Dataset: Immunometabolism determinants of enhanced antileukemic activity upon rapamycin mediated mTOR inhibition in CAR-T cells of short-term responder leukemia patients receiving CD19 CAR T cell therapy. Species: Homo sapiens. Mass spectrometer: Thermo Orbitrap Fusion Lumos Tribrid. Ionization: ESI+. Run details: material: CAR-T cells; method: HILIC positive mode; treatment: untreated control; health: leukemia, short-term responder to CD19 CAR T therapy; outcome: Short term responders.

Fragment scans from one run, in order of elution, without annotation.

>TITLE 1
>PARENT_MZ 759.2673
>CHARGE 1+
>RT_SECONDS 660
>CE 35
283.0696 (999)
521.1677 (263)
261.0876 (92)
284.0724 (24)

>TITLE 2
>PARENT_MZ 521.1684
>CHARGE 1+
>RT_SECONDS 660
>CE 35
283.0698 (999)
261.0878 (62)
284.0726 (43)

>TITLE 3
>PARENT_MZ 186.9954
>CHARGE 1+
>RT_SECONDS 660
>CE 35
104.9920 (999)
57.0697 (64)
41.0384 (43)
130.1588 (40)
74.0962 (26)

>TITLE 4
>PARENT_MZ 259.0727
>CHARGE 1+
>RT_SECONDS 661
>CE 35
202.9660 (999)
215.8090 (917)
110.0619 (888)
129.0865 (874)
135.8692 (831)
100.1025 (817)

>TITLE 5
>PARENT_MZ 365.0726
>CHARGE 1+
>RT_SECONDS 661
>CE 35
283.0696 (999)
284.0732 (39)
65.0722 (20)

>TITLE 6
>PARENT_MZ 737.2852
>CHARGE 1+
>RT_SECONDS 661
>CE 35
261.0876 (999)
499.1857 (214)
262.0904 (26)

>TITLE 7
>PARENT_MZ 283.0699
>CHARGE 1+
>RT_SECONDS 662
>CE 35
283.0696 (999)
152.9591 (31)
157.1332 (31)
215.7599 (20)
115.0067 (18)
218.7585 (18)
247.8362 (17)
271.3007 (17)
162.1236 (17)
61.0306 (16)
51.9118 (15)
57.9301 (15)

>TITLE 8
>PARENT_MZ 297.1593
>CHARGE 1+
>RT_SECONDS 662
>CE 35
59.0602 (999)
239.1058 (75)
131.1176 (26)

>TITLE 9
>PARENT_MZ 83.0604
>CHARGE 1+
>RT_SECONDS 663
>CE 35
42.0337 (999)

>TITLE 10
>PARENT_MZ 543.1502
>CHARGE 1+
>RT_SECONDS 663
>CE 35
283.0697 (999)
543.1501 (62)
284.0727 (40)

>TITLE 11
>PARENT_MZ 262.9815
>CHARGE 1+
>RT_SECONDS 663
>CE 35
104.9919 (999)
97.8989 (574)
125.9599 (572)
54.9625 (534)
196.0079 (524)

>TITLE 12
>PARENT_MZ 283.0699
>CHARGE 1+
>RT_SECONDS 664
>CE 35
149.1503 (999)
269.7845 (952)
55.9730 (900)
123.1518 (828)
59.8908 (786)

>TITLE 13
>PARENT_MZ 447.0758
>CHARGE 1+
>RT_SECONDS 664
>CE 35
283.0697 (999)
284.0722 (47)
59.0601 (38)

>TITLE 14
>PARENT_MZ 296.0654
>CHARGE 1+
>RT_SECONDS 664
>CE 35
59.0603 (999)
131.9281 (476)
296.0653 (468)
120.9745 (420)
57.9153 (393)

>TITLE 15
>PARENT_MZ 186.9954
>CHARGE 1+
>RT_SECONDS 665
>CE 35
104.9921 (999)
57.0698 (25)
41.0385 (21)

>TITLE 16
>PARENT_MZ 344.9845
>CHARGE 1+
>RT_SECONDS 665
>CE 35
104.9921 (999)
262.9816 (236)
59.0603 (72)
134.0712 (47)
272.8353 (45)
183.2299 (44)

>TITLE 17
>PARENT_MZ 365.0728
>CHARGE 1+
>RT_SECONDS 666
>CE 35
283.0697 (999)
104.9921 (58)
284.0739 (45)
59.0604 (23)
273.7147 (22)
121.1528 (21)
357.3493 (21)
83.8802 (21)
186.2371 (21)

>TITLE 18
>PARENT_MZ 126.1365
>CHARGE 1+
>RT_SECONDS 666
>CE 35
44.0494 (999)
62.0885 (766)
49.9889 (376)
47.9268 (353)

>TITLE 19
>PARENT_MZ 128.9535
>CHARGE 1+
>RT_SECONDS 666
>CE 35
62.9816 (999)
128.9532 (937)
44.0494 (726)
59.0603 (523)
84.0681 (472)
83.0601 (418)
111.0912 (366)
66.9868 (311)
42.0338 (304)
55.9831 (279)
49.9814 (263)

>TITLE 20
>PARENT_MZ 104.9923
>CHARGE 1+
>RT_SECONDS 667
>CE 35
64.0156 (999)
44.0494 (110)
95.0487 (65)
68.0213 (61)

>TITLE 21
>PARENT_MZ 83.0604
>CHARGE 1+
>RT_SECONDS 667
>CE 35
42.0337 (999)

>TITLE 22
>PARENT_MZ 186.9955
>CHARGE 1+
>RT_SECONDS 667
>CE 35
104.9921 (999)
105.9956 (633)
64.9271 (477)
123.9643 (391)
148.8811 (312)

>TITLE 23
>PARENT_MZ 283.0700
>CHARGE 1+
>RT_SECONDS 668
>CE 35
283.0697 (999)
89.0595 (76)
118.9711 (67)
135.1722 (58)
87.0778 (55)
60.9506 (47)

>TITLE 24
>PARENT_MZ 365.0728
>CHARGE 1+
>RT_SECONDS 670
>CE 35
283.0697 (999)
104.9920 (146)
280.7807 (44)
130.0793 (37)

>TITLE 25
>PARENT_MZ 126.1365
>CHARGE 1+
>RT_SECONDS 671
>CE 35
44.0494 (999)
62.0885 (695)
56.0551 (413)
57.0504 (410)
105.0971 (402)
57.9332 (401)
47.9576 (381)
102.8986 (374)
108.0111 (373)

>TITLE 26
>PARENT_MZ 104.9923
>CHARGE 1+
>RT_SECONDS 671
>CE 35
64.0156 (999)
50.7253 (159)
44.0494 (93)
43.5265 (84)
74.7615 (76)
60.5578 (75)
52.0986 (71)
72.8727 (70)
65.6601 (68)
64.6859 (66)
49.2381 (65)

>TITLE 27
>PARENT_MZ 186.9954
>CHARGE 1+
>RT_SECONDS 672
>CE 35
104.9920 (999)
57.0697 (57)
41.0385 (30)
130.1588 (25)

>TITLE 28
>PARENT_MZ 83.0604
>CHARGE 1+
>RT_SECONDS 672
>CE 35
42.0337 (999)

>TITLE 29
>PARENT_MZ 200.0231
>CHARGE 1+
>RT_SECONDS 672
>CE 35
91.1273 (999)
116.9718 (979)
65.0770 (905)
73.8989 (843)
191.8409 (831)
90.0227 (797)

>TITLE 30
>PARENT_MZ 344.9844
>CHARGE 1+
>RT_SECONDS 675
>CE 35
104.9921 (999)
262.9813 (287)
149.6082 (78)
59.0603 (72)
149.5990 (71)
149.6206 (70)
149.6332 (59)
53.8819 (56)
197.3765 (56)
65.2618 (53)
98.7204 (53)
107.6960 (52)
59.6447 (52)
53.3155 (50)
179.4952 (49)
58.8326 (47)

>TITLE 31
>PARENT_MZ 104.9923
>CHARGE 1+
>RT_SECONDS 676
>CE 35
64.0156 (999)
95.0490 (108)
69.9982 (63)
53.0463 (63)

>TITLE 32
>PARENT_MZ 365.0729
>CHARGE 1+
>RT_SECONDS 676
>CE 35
283.0696 (999)
104.9921 (255)
350.0549 (94)
66.8986 (91)
70.9778 (87)
305.1740 (83)
101.8812 (78)
52.9867 (72)

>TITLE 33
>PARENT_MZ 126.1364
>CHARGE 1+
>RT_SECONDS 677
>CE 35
80.1308 (999)
62.0979 (283)
73.3945 (25)
76.5197 (25)
51.2413 (24)
71.2929 (24)
44.0494 (23)
64.7089 (23)
105.5712 (23)
102.1912 (23)
100.5168 (23)
47.5447 (21)
48.8911 (21)

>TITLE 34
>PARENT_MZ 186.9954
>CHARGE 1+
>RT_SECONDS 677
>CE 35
104.9920 (999)
57.0698 (71)
41.0385 (44)
130.1587 (44)
131.1623 (22)

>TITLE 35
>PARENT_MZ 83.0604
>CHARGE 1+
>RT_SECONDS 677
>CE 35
42.0337 (999)

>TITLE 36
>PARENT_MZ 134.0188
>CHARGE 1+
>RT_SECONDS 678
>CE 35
115.8420 (999)
41.0686 (990)
87.0669 (967)
50.9396 (936)
52.9378 (888)

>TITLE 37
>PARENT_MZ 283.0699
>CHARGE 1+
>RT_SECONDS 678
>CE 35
283.0698 (999)
164.9299 (212)
137.9695 (140)
106.9355 (137)
137.1683 (132)
114.0446 (122)
61.9704 (121)
74.9784 (119)
126.0722 (114)
61.8888 (114)
85.8973 (112)
62.0561 (109)

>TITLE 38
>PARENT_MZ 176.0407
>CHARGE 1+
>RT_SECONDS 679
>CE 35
134.0186 (999)
86.9928 (573)
62.9816 (395)
118.0859 (280)
176.0408 (252)
117.8509 (113)
45.9135 (101)
43.0282 (99)
66.8971 (94)
51.9276 (92)
58.0851 (89)

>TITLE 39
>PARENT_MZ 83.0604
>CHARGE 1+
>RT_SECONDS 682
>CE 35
42.0337 (999)

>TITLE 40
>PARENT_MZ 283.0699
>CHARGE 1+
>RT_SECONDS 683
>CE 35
283.0695 (999)
164.9291 (296)
89.9130 (202)
136.0034 (192)
126.0153 (167)
